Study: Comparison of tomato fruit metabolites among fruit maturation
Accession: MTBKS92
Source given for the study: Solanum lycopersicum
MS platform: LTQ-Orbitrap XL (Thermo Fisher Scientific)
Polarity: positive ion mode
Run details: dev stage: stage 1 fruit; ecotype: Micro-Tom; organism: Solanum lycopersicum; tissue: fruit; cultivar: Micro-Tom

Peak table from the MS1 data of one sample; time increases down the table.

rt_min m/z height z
0.93 577.687 4.0e4 -
0.93 335.753 3.3e4 -
0.95 279.048 2.4e5 -
0.95 363.069 2.4e5 -
0.95 261.037 2.2e5 -
0.95 259.081 2.0e5 -
0.95 116.034 1.9e5 -
0.95 522.203 1.6e5 -
0.95 129.018 1.6e5 -
0.95 441.100 1.4e5 -
0.95 393.043 1.3e5 -
0.95 158.081 1.3e5 -
0.95 296.098 1.2e5 -
0.95 223.118 1.2e5 -
0.95 109.028 9.0e4 -
0.95 349.090 8.5e4 -
0.95 423.090 7.4e4 -
0.95 407.043 7.2e4 -
0.95 251.076 7.1e4 -
0.95 133.032 6.9e4 -
0.95 577.816 6.5e4 -
0.95 172.060 6.2e4 -
0.95 140.071 5.0e4 -
0.95 577.657 4.8e4 -
0.97 599.058 2.4e5 -
0.97 136.076 2.3e5 -
0.97 250.038 1.4e5 -
0.97 304.150 1.3e5 -
0.97 374.108 8.2e4 -
0.97 327.464 5.9e4 -
0.97 326.072 5.8e4 -
0.97 450.122 5.3e4 -
0.97 473.105 5.1e4 -
0.97 161.044 3.6e4 -
0.97 385.061 3.2e4 -
0.97 408.030 3.2e4 -
0.99 953.179 1.7e5 -
0.99 524.197 1.4e5 -
0.99 381.104 1.4e5 -
0.99 381.107 1.1e5 -
0.99 381.059 1.0e5 -
0.99 803.090 9.9e4 -
0.99 546.135 8.6e4 2
0.99 381.115 7.9e4 -
0.99 750.150 6.8e4 -
0.99 151.035 4.8e4 -
0.99 357.025 4.6e4 -
0.99 656.100 4.6e4 -
0.99 147.082 4.4e4 -
0.99 147.071 4.3e4 -
0.99 361.134 4.1e4 -
0.99 465.109 4.1e4 -
1.00 899.236 2.7e5 1
1.00 787.103 8.6e4 -
1.00 577.784 5.5e4 -
1.00 270.944 4.4e4 -
1.00 554.124 4.3e4 -
1.00 577.666 4.2e4 -
1.00 841.045 4.1e4 -
1.00 129.055 3.3e4 -
1.00 114.055 3.2e4 -
1.02 332.074 1.8e5 -
1.02 294.118 1.7e5 -
1.02 552.177 1.5e5 -
1.02 783.217 1.5e5 1
1.02 214.071 9.8e4 -
1.02 360.143 9.7e4 -
1.02 232.081 6.8e4 -
1.02 148.058 5.5e4 -
1.04 307.102 2.4e5 1
1.04 655.097 1.3e5 -
1.04 523.187 1.2e5 -
1.04 749.147 1.1e5 -
1.04 575.130 9.4e4 -
1.04 517.003 8.7e4 -
1.04 327.117 4.8e4 -
1.04 398.053 3.7e4 -
1.04 314.108 3.4e4 -
1.04 296.058 3.4e4 -
1.06 277.092 1.1e5 -
1.06 559.117 1.0e5 -
1.06 383.066 9.5e4 -
1.06 505.176 8.0e4 -
1.06 931.186 7.9e4 1
1.06 493.044 5.2e4 -
1.08 214.011 8.8e4 -
1.08 553.180 4.2e4 -
1.08 593.192 3.4e4 -
1.10 589.070 2.9e5 1
1.10 619.044 1.3e5 1
1.10 302.039 1.0e5 -
1.10 610.219 7.0e4 -
1.10 589.088 6.5e4 -
1.10 458.110 5.2e4 -
1.10 751.135 5.2e4 -
1.10 588.062 4.7e4 -
1.10 687.047 4.5e4 -
1.10 429.017 3.2e4 -
1.12 474.218 5.7e4 -
1.12 444.986 5.6e4 -
1.12 607.080 4.6e4 -
1.14 603.072 9.0e4 -
1.14 397.056 8.6e4 -
1.14 426.009 5.7e4 -
1.14 476.936 5.3e4 -
1.14 336.096 4.5e4 -
1.14 682.240 4.1e4 -
1.14 206.026 4.0e4 -
1.14 171.065 4.0e4 -
1.14 366.913 3.4e4 -
1.14 390.124 3.0e4 -
1.16 427.017 2.8e5 1
1.16 625.276 1.0e5 -
1.16 337.062 7.8e4 -
1.16 330.139 6.1e4 -
1.16 446.975 4.4e4 -
1.16 198.025 3.2e4 -
1.16 417.062 3.1e4 -
1.16 608.268 3.1e4 -
1.19 351.014 1.5e5 -
1.19 229.975 1.1e5 -
1.19 291.020 1.1e5 -
1.19 349.025 8.8e4 -
1.19 293.008 7.4e4 -
1.19 322.970 6.1e4 -
1.19 305.087 5.4e4 -
1.19 224.076 4.3e4 -
1.19 242.087 3.9e4 -
1.19 154.002 3.9e4 -
1.19 531.064 3.5e4 -
1.19 306.997 3.5e4 -
1.19 203.004 3.4e4 -
1.19 344.930 3.4e4 -
1.19 471.083 3.4e4 -
1.19 325.043 3.4e4 -
1.19 339.050 3.0e4 -
1.21 369.011 1.1e5 -
1.21 175.060 1.0e5 -
1.21 322.113 9.5e4 -
1.21 380.975 4.3e4 -
1.21 569.043 3.9e4 -
1.21 183.005 3.7e4 -
1.23 194.066 1.8e5 -
1.23 607.265 8.4e4 -
1.23 327.459 4.8e4 -
1.23 189.076 4.6e4 -
1.23 1119.727 4.0e4 -
1.23 626.279 3.7e4 -
1.23 583.063 3.2e4 -
1.25 141.018 2.2e5 -
1.25 141.959 1.1e5 -
1.25 182.985 6.9e4 -
1.25 300.024 5.4e4 -
1.25 300.129 5.2e4 -
1.25 262.165 4.6e4 -
1.25 262.998 4.4e4 -
1.25 411.023 3.4e4 -
1.25 428.037 3.3e4 -
1.25 185.117 3.2e4 -
1.28 238.092 3.3e5 -
1.28 492.192 7.1e4 -
1.28 175.108 5.7e4 -
1.28 107.070 5.6e4 -
1.28 219.098 4.8e4 -
1.30 222.097 3.2e5 -
1.30 244.093 2.6e5 -
1.30 139.003 2.5e5 -
1.30 372.114 2.4e5 -
1.30 256.129 2.2e5 -
1.30 664.116 2.0e5 -
1.30 112.051 2.0e5 -
1.30 482.107 2.0e5 -
1.30 356.119 1.9e5 -
1.30 339.092 1.7e5 -
1.30 410.074 1.6e5 -
1.30 427.100 1.6e5 -
1.30 263.087 1.4e5 -
1.30 309.088 1.3e5 -
1.30 282.120 1.2e5 -
1.30 218.102 8.7e4 -
1.30 172.060 8.6e4 -
1.30 189.123 8.1e4 -
1.30 330.118 7.3e4 -
1.30 160.060 6.8e4 -
1.30 594.115 6.0e4 -
1.30 337.076 6.0e4 -
1.30 168.066 5.7e4 -
1.30 613.159 5.7e4 -
1.30 274.092 5.2e4 -
1.30 256.103 5.2e4 -
1.30 189.734 4.1e4 -
1.30 344.134 4.0e4 -
1.30 577.728 3.9e4 -
1.30 577.886 3.9e4 -
1.30 407.043 3.9e4 -
1.32 402.088 3.2e5 1
1.32 324.050 3.0e5 -
1.32 385.061 2.1e5 -
1.32 364.065 1.8e5 -
1.32 250.038 1.6e5 -
